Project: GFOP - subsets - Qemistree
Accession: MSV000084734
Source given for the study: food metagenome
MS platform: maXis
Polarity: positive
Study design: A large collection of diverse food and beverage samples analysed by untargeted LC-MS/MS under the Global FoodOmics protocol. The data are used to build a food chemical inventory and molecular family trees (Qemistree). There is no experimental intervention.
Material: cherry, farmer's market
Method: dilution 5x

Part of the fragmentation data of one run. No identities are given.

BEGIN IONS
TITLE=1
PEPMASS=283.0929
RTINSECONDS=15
241.0770 18
223.0666 31
205.0544 10
195.0689 15
194.0705 100
193.0653 11
185.0641 16
184.0586 11
175.0469 9
173.0279 11
163.0505 11
161.0308 17
157.0337 12
148.0464 29
142.0472 20
139.0419 16
133.0408 15
124.0374 12
END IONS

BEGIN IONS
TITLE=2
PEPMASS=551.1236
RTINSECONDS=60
447.0806 5
430.0745 5
429.0718 15
411.0612 12
393.0497 5
273.0279 9
255.0163 8
164.0437 12
163.0383 100
145.0259 9
135.0410 9
END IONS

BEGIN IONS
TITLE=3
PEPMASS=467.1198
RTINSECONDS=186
305.0647 15
288.0583 4
287.0557 13
179.0360 5
138.0243 9
137.0235 100
END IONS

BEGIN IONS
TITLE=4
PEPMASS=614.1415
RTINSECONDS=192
595.1686 5
505.0682 11
403.0356 4
379.0338 19
361.0233 11
329.0617 5
327.0523 4
309.0360 8
306.0675 8
305.0651 56
288.0575 23
287.0544 100
195.0285 4
179.0344 7
138.0281 6
137.0231 71
END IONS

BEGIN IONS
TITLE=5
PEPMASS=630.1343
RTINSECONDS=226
503.0520 12
485.0392 11
476.5832 7
476.0799 11
419.0269 17
395.0290 38
377.0198 19
365.0745 8
334.0630 33
331.1006 95
325.0295 18
324.0218 17
304.0549 23
303.0504 100
237.0271 10
219.0157 13
129.0538 14
85.0294 7
END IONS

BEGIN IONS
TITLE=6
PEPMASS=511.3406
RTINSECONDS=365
511.3406 100
467.3523 13
END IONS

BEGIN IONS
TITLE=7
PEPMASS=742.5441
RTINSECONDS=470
621.4883 4
603.5332 6
599.5110 7
339.2952 4
337.2736 17
309.2982 18
308.2946 100
307.2780 10
306.2802 26
184.0734 4
END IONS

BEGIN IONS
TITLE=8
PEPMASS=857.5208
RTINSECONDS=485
857.5218 23
576.5026 12
575.5094 16
284.0234 6
283.0178 100
END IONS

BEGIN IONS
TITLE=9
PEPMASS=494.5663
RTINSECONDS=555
494.5667 100
492.5527 14
END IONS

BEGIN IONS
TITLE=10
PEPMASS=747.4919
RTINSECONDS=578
747.4941 33
744.8451 5
625.5160 4
622.4904 17
621.4899 28
605.5422 5
604.5413 10
603.5279 23
600.4998 8
599.5117 12
561.4871 4
467.2527 8
185.0741 9
184.0728 100
148.9976 48
END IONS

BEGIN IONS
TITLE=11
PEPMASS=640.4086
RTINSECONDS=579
640.4084 100
617.8943 5
617.4074 7
END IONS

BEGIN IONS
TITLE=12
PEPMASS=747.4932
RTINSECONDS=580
747.4946 37
745.1783 5
622.4915 10
621.4888 32
604.5321 10
603.5331 24
600.5053 5
599.4972 12
467.2543 8
263.2341 4
185.0735 7
184.0732 100
148.9978 31
END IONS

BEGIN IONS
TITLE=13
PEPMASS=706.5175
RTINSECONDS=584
584.4694 6
583.4620 16
577.5189 10
562.4741 7
561.4868 22
365.1124 7
310.3015 7
309.3000 22
308.2951 100
294.2813 10
268.2624 6
175.1349 7
148.9960 23
117.0897 8
115.0738 6
108.0861 14
95.0853 5
87.0441 5
END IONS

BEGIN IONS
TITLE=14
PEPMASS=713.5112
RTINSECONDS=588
711.4270 7
710.4819 5
589.5109 10
588.5060 35
587.5038 100
577.5224 4
576.5027 7
575.5052 24
337.2728 9
325.2736 11
306.2794 7
263.2336 7
251.2349 6
201.0533 5
183.0398 8
155.0127 5
148.9981 5
121.1016 4
END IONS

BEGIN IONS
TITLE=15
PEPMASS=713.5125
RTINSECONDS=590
711.4308 11
710.4788 6
589.5083 12
588.5052 45
587.5035 100
577.5214 6
576.5035 6
575.5029 30
554.5089 5
536.5040 7
337.2749 11
325.2736 9
306.2786 7
263.2255 5
251.2386 7
183.0419 8
148.9974 6
135.1145 6
END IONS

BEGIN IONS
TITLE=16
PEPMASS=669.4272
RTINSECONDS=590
669.4304 100
667.4050 18
647.4239 5
646.9363 8
646.4252 7
576.5045 7
575.4999 41
263.2410 4
END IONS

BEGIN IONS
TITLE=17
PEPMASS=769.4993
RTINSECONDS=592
769.4939 43
599.5074 5
597.4872 10
587.5058 10
576.5062 11
575.5037 19
263.2396 4
196.0038 5
195.0027 100
184.0732 62
END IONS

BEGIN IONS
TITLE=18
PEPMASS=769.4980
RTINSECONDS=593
769.4977 38
599.5138 4
598.4968 5
597.4800 7
587.5015 6
576.5053 8
575.4987 16
196.0068 4
195.0021 100
184.0733 53
END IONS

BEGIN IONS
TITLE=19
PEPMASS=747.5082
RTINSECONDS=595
745.1865 7
622.4901 7
621.4874 21
604.5405 6
603.5334 10
599.5031 9
577.5118 8
576.5090 54
575.5041 100
467.2525 6
337.2736 8
313.2721 7
263.2356 6
239.2363 6
185.0795 5
184.0734 69
148.9970 39
95.0857 5
END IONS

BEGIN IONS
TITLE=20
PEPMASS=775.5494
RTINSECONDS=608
773.5937 4
772.5856 12
679.4532 5
621.4177 7
601.5189 5
588.5023 4
587.5041 11
447.2921 7
331.2072 4
185.0766 5
184.0735 100
175.1325 5
END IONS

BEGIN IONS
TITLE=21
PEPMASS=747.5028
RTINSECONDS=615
747.4934 35
745.4774 12
622.4962 12
621.4839 25
603.5342 9
600.5051 8
599.5049 10
577.5126 11
576.5085 37
575.5051 100
467.2522 9
339.2869 13
337.2760 8
309.2967 10
308.2957 19
263.2380 11
184.0726 21
148.9970 34
END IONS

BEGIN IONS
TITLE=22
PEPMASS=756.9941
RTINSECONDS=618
756.9961 91
755.4552 15
733.9879 5
629.5482 7
576.5051 11
575.5017 54
339.1571 5
337.1636 11
239.2344 4
185.0787 4
184.0728 100
183.0413 6
END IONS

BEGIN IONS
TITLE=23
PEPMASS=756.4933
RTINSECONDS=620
756.4916 91
753.5245 5
733.4860 7
630.5496 4
629.5538 11
576.5082 10
575.5038 73
339.1617 6
338.1746 5
337.1665 17
335.1504 4
313.2743 6
263.2386 6
239.2370 7
185.0782 5
184.0726 100
183.0444 5
END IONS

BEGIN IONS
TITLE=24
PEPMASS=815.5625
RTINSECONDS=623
815.5604 100
813.4679 2
746.4709 2
745.4742 3
687.6201 2
686.6130 3
632.5698 4
631.5607 6
629.5589 2
576.5084 3
575.5067 8
443.2477 2
337.0990 2
184.0748 4
END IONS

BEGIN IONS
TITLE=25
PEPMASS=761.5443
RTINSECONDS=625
577.5104 7
576.5083 42
575.5022 100
313.2757 5
263.2360 6
239.2372 5
184.0734 42
END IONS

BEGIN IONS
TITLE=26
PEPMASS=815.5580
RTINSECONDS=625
815.5629 100
745.4839 6
686.6218 9
632.5724 7
631.5681 20
576.5067 10
575.5041 21
184.0752 17
118.0853 7
END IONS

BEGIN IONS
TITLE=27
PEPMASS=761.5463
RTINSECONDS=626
577.5103 10
576.5077 38
575.5040 100
339.1621 5
263.2359 7
239.2378 4
184.0728 31
183.0397 5
END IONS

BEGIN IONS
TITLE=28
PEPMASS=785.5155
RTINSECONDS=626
785.5131 100
762.5139 4
660.5999 2
659.5879 6
604.5455 3
603.5320 8
602.5266 6
601.5152 11
600.5038 5
599.5051 13
577.5147 3
576.5096 7
575.5048 23
475.2975 3
337.2763 3
337.1671 3
263.2345 3
184.0736 37
END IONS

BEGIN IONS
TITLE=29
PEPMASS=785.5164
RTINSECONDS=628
785.5152 100
763.0102 3
762.5292 3
660.5983 2
659.5969 3
603.5344 3
602.5182 3
601.5197 8
600.5068 3
599.5050 8
591.3746 2
576.5096 5
575.5027 17
417.2421 3
337.2735 2
184.0731 25
183.0420 3
87.0450 4
END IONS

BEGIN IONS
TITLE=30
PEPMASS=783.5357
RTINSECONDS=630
763.0055 8
762.5073 14
659.5974 15
602.5336 7
601.5162 30
600.5068 16
599.5046 48
591.3663 7
577.5068 6
576.5050 24
575.5027 61
533.3381 7
475.2838 8
417.2466 8
337.1683 14
263.2348 11
185.0779 12
184.0727 100
END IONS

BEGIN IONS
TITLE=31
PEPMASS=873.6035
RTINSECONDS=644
873.6027 100
745.4738 3
679.4614 2
621.4164 3
575.5016 2
563.3815 4
447.2890 4
184.0689 3
157.1031 3
END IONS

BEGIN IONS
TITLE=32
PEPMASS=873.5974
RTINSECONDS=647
873.5992 100
679.4617 2
622.4161 2
563.3831 3
505.3369 2
447.2879 3
215.1420 2
184.0723 3
157.1180 2
END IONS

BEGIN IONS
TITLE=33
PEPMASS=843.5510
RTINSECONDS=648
843.5552 100
841.0760 2
821.0483 2
765.5003 3
707.4478 2
649.4139 2
599.4973 2
592.3785 2
591.3803 2
576.5089 1
575.5038 3
533.3298 2
524.2249 2
512.1978 2
475.2885 3
417.2428 2
200.1223 1
87.0449 2
END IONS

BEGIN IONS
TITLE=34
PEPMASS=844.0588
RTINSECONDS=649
844.0568 100
821.0556 2
765.4974 3
707.4501 4
659.6179 2
649.4109 2
601.5201 3
599.5146 2
591.3640 3
576.5068 2
575.5052 6
533.3152 3
476.2946 2
475.2909 3
417.2469 3
270.8996 2
200.1193 3
87.0421 2
END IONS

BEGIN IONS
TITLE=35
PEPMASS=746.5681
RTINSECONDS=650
624.5031 8
623.5000 30
621.4847 28
603.5340 10
602.5294 11
601.5177 24
600.5024 6
599.5104 11
577.5173 7
576.5039 21
575.5021 47
467.2551 15
339.2882 34
337.2725 6
309.2968 18
308.2944 100
167.0075 7
148.9975 54
END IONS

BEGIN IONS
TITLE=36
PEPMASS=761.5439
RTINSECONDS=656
577.5105 9
576.5085 43
575.5042 100
339.1622 6
337.2716 4
263.2382 4
239.2356 5
183.0439 5
END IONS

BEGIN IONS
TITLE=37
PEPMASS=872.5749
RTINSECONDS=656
872.5757 100
870.0908 2
823.5474 2
765.4959 2
707.4568 3
650.4113 2
649.4124 3
591.3730 3
533.3325 3
475.2849 3
418.2485 2
417.2436 3
273.2090 1
258.1698 2
206.1419 2
200.1174 2
157.1213 2
END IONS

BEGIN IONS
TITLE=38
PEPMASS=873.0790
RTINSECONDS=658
873.0774 100
850.5878 1
849.5796 1
766.5038 1
765.5067 3
746.4980 1
707.4497 2
649.4155 3
592.3721 1
591.3706 3
533.3329 2
475.2884 3
418.2607 1
417.2437 2
203.1226 2
200.1210 2
157.1218 2
87.0441 2
END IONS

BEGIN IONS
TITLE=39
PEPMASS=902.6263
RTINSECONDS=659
902.6206 100
679.4629 4
563.3724 2
505.3327 2
389.2480 2
200.1249 2
175.1332 2
END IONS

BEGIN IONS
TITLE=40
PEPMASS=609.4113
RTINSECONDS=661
609.4135 100
310.3128 5
END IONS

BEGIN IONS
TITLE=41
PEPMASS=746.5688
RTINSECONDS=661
624.5009 9
623.5012 54
622.4858 13
621.4828 22
603.5263 8
602.5209 12
601.5203 45
599.5044 13
576.5099 33
575.5003 60
467.2522 16
339.2889 29
313.2708 8
309.2988 19
308.2944 93
263.2368 11
183.0410 11
148.9972 100
END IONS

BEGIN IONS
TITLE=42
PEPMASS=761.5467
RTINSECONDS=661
577.5151 12
576.5077 44
575.5032 100
339.1629 5
313.2739 7
263.2385 8
239.2335 4
184.0733 6
183.0420 8
END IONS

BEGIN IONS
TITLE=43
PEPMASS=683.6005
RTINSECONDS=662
681.3788 6
561.4885 11
429.3634 8
428.3611 37
427.3555 29
399.3245 9
331.2679 6
231.1401 15
219.1363 7
217.1201 7
205.1234 19
203.1075 7
191.1057 14
177.0894 8
166.0961 6
165.0907 100
149.0946 10
97.1002 7
END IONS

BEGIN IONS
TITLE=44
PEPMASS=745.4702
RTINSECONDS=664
745.4762 90
624.5079 9
623.5004 31
621.4843 17
602.5291 24
601.5195 35
600.5042 8
599.5014 12
576.5074 17
575.5067 64
467.2489 11
340.2911 8
339.2888 25
309.2976 12
308.2948 100
301.2102 12
183.0425 11
148.9972 69
END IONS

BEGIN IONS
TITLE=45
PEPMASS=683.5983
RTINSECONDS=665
667.6212 10
429.3634 10
428.3653 34
427.3596 30
403.3693 8
401.3492 9
387.3456 9
386.3420 34
384.3250 24
231.1390 10
219.1388 8
205.1223 13
203.1046 9
191.1050 7
166.0930 13
165.0910 100
164.0847 7
163.1099 8
END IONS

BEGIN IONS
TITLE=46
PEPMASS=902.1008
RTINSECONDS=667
902.1006 100
900.1233 2
899.6177 3
899.1060 2
882.5847 1
879.0840 1
823.5386 1
765.4983 1
708.4543 2
707.4597 3
649.4138 4
591.3743 3
534.3312 1
533.3361 3
417.2450 2
87.0389 2
END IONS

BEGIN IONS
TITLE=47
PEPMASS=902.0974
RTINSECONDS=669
902.0986 100
900.1164 2
899.6201 3
899.1166 2
881.5804 2
878.5984 2
823.5411 3
766.4919 2
765.4999 4
707.4572 2
649.4150 3
591.3715 4
533.3211 3
475.2830 4
261.1703 2
200.1245 2
157.1193 2
87.0467 3
END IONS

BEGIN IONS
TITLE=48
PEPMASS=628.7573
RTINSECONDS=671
628.7598 100
626.3731 5
625.3880 6
409.2740 5
389.2561 5
END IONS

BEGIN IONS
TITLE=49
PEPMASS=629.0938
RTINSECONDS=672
629.0934 100
563.3814 3
447.2947 3
380.2466 3
END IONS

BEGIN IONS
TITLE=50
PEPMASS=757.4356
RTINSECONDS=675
757.4327 8
755.4569 37
629.5538 6
576.5044 25
575.5056 100
339.1645 12
338.1687 15
337.2744 6
337.1673 54
335.1511 6
313.2710 7
263.2364 8
239.0566 11
200.9993 4
185.0108 4
184.0727 11
183.0418 6
167.0390 4
END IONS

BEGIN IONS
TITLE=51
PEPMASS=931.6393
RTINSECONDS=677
931.6310 100
930.1376 3
929.1427 4
928.6479 4
765.4872 2
708.4554 3
707.4565 3
649.4131 4
533.3281 4
475.2855 3
157.1190 3
END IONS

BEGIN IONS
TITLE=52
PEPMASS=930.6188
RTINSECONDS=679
930.6177 100
928.6361 2
928.1417 2
881.5737 2
765.4907 2
707.4556 2
649.4113 4
591.3733 2
575.5034 1
533.3315 1
475.2767 3
417.2411 3
359.2070 2
200.1196 2
157.1281 2
99.0789 2
END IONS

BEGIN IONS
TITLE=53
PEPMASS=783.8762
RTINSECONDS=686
783.8733 100
737.4982 5
659.5894 4
602.5244 10
601.5168 28
599.4968 10
577.5049 5
576.5054 7
575.5037 18
501.1918 7
467.3075 5
380.7467 4
339.1596 5
337.1671 24
263.2327 6
225.0447 5
189.0066 4
184.0738 5
END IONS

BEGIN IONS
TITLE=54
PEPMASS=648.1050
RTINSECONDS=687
648.1045 100
505.3335 3
447.2977 2
389.2525 2
380.2481 3
337.1065 4
END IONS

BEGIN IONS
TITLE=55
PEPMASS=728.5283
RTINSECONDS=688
726.5046 7
725.5001 36
724.4960 5
604.5352 8
603.5330 24
602.5250 41
601.5203 100
600.4988 10
599.4954 39
598.4839 5
577.5071 18
576.5143 6
339.2850 7
337.2722 16
263.2362 7
183.0410 6
148.9967 33
123.1176 5
END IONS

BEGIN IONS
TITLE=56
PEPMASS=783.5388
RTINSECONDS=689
783.5388 100
601.5225 18
599.5040 8
576.5175 5
575.5081 13
501.1929 9
447.2960 5
438.2824 6
409.2673 4
339.1676 7
337.1670 10
225.0427 5
189.0041 4
175.1317 5
END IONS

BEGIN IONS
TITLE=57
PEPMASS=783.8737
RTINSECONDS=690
783.8729 100
659.6039 5
602.5271 5
601.5258 14
599.5003 5
575.5084 9
496.8354 3
380.2408 4
371.2417 4
339.1638 7
337.1649 13
244.1692 3
END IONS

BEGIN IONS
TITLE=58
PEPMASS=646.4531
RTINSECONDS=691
632.0938 100
447.2964 82
438.2900 63
409.2701 97
END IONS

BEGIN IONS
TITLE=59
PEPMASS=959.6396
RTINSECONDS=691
959.6387 100
957.6639 4
824.5306 2
823.5410 3
707.4566 3
649.4105 4
533.3325 3
417.2409 3
157.1196 2
99.0792 2
END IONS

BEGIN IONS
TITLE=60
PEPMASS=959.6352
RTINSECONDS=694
959.6380 100
957.6557 5
957.1522 3
881.5824 3
591.3698 6
475.2820 4
END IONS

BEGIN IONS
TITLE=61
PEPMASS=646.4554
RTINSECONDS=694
632.7639 100
496.3264 88
389.2552 98
337.1068 91
END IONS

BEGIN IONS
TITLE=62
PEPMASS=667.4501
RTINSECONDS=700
667.4520 100
563.3791 4
438.2854 3
END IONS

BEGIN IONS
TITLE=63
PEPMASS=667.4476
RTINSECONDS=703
667.4500 100
665.5281 2
652.1063 3
651.7730 5
651.4333 2
525.3453 2
447.3018 2
389.2501 2
380.2324 2
END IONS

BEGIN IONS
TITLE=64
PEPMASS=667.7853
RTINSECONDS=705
667.7880 100
651.7689 2
651.4305 4
563.3807 1
510.5612 1
467.3053 2
447.2992 1
409.2685 2
389.2539 1
99.0812 2
END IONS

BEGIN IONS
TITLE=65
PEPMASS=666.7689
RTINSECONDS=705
666.7701 100
652.4359 4
652.1050 6
651.4299 10
621.4160 5
496.3297 3
452.2858 4
447.2988 4
438.2799 4
311.2871 4
END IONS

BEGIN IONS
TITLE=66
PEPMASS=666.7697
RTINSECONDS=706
666.7689 100
651.7747 8
651.4359 5
621.4125 6
496.3284 4
495.5608 4
447.2936 5
438.2834 6
157.1017 5
117.0949 3
END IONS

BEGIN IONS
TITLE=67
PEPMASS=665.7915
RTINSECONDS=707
663.4526 48
661.9459 42
652.4232 49
651.7664 74
554.3722 56
551.3218 43
525.3516 42
505.3340 100
495.5700 43
447.2979 67
438.2987 51
389.2469 46
311.2940 44
END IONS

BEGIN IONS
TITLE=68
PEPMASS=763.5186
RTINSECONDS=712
761.4413 8
576.5128 9
575.5076 16
459.2480 19
102.0742 5
101.0711 100
98.0735 4
END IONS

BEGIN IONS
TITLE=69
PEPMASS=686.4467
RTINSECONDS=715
686.4500 100
683.4342 6
671.4543 5
670.7809 5
END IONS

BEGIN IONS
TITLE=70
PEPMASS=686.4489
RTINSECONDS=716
686.4514 100
683.4384 5
671.7949 3
671.4510 3
671.1246 4
670.7838 3
481.8038 3
END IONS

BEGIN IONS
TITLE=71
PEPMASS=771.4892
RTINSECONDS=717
771.4920 100
769.4797 28
492.2635 4
491.2544 7
489.2422 7
469.2640 5
467.2512 8
327.2291 5
325.2104 14
170.9792 4
END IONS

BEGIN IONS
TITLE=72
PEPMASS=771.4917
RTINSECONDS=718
771.4925 100
769.4731 21
768.8567 3
601.5198 3
575.4948 3
491.2389 5
489.2339 10
469.2707 8
467.2563 4
327.2295 4
325.2102 12
195.0007 3
END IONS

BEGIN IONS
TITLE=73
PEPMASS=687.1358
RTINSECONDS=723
687.1370 100
685.6326 2
685.4377 14
671.1035 2
621.4157 1
438.2835 2
END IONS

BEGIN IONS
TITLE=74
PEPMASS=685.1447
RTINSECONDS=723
671.1180 95
670.7752 100
621.4200 71
496.8284 71
496.3295 69
467.3119 69
447.2888 79
438.2886 86
389.2537 67
157.1084 60
END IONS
